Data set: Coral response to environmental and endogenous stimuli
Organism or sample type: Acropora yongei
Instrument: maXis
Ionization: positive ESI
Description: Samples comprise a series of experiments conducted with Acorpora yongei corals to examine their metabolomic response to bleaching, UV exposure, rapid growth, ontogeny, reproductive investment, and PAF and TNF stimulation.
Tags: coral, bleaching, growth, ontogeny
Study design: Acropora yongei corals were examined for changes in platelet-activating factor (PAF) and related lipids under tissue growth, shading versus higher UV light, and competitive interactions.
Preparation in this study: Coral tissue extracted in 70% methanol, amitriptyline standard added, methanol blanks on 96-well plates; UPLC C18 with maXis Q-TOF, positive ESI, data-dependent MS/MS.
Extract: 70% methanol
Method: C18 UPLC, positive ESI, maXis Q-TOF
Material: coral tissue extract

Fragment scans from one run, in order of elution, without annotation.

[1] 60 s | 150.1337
135.103:100 134.095:60 120.079:32 136.104:24 122.095:12 91.053:12 132.080:12 120.040:11 107.084:10 92.898:10 116.933:9 135.128:7 120.942:6 124.103:5 134.846:4

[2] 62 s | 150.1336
135.103:100 134.097:90 120.082:30 136.105:18 107.070:14 148.111:13 134.978:11 108.082:9 106.071:9 122.096:9 94.068:9 136.957:8 135.061:7 109.083:7 116.929:6 136.890:6 134.939:3

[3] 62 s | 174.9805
156.962:100 138.951:68 157.959:37 122.950:30 140.957:22 112.954:21 118.933:20 121.949:20 139.948:17 101.952:17 134.943:17 98.954:16 152.955:15 120.936:13 154.953:13 170.961:12 128.065:11 134.018:8

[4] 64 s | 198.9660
138.954:100 174.972:64 158.967:53 176.975:48 120.940:44 140.957:36 157.961:34 156.959:29 116.930:27 166.956:23 152.957:21 150.955:21 168.968:20 170.958:18 139.949:18 143.986:17 122.949:16 144.926:16 148.945:16 141.956:15 194.987:15 118.930:14 134.940:13 193.974:13 175.970:12 159.962:11 195.154:11 116.905:10 136.971:10 136.118:9 141.123:7

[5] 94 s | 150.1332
135.104:100 134.097:61 120.080:21 136.106:18 108.080:13 132.972:11 91.051:11 107.076:11 134.941:10 117.058:9 107.048:9 104.054:9 118.063:9 137.109:9 123.094:8 136.164:8 121.080:8 109.046:8 90.977:7 148.113:7 120.025:5 106.066:4

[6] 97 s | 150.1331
135.104:100 134.096:71 120.079:29 121.082:15 117.067:13 119.071:11 136.105:10 135.125:9 146.969:9 107.068:9 91.054:8 128.045:8 105.067:8 106.065:8 116.931:7 137.113:7 115.056:7 133.086:7 120.940:6 105.016:5 135.930:3 134.955:3

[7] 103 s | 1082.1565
144.080:100 161.107:51 162.111:19 117.067:13 143.075:11 113.018:10 155.057:9 914.337:9 922.001:9 145.084:9 869.690:9 922.044:8 970.619:8 778.759:7 899.814:7 921.911:7 977.669:6 756.358:6 923.059:6 755.449:5 895.503:5 757.266:4 800.699:4 955.913:4 922.594:3

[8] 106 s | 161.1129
115.052:100 144.078:64 143.071:63 117.062:32 145.066:30 155.063:28 127.052:28 91.053:25 92.049:23 113.921:21 115.967:21 103.050:19 128.049:17 132.076:17 97.968:15 102.929:15 132.997:13 149.015:13 116.056:13 122.949:13 142.062:13 116.927:11 126.069:10 146.057:10 145.893:10 101.948:9 101.103:8 117.037:7

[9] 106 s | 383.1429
225.027:100 223.028:57 239.019:30 260.857:25 221.011:17 318.843:16 254.912:15 237.083:15 215.895:15 224.020:15 284.828:14 313.197:14 241.015:14 244.090:13 323.860:13 243.038:13 238.888:13 144.081:13 368.867:13 251.016:12 310.916:12 241.037:11 222.923:11 331.211:11 295.188:11 172.941:10 136.060:8 255.122:8 227.979:7 165.092:7

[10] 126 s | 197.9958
156.963:100 138.951:59 158.969:45 140.959:38 122.948:35 176.978:30 174.974:29 166.967:21 194.903:20 120.958:19 157.960:19 120.938:18 139.950:18 150.955:17 104.946:17 194.993:16 116.910:16 106.953:15 139.967:15 168.922:15 175.969:15 152.958:15 139.053:14 170.912:14 180.891:13 97.988:12 100.956:11 173.049:11 184.968:11 160.191:10 169.904:8 142.070:6 159.123:5

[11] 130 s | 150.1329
135.103:100 134.096:40 120.081:20 136.107:13 107.071:12 106.063:7 104.054:7 122.098:7 90.980:6 119.069:6 134.989:5 92.058:4 134.943:4 148.114:4

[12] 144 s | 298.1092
136.061:100 210.930:17 281.042:17 155.933:17 152.053:16 196.893:15 205.078:15 101.948:15 142.973:14 156.042:14 138.935:13 191.937:13 111.082:13 185.925:13 259.893:12 110.037:12 213.926:12 103.023:12 137.079:12 137.055:11 158.977:11 109.067:10 260.890:10 266.944:10 245.089:9 288.897:9 240.157:7 137.102:7 164.017:7 153.041:6 261.886:6 256.864:5
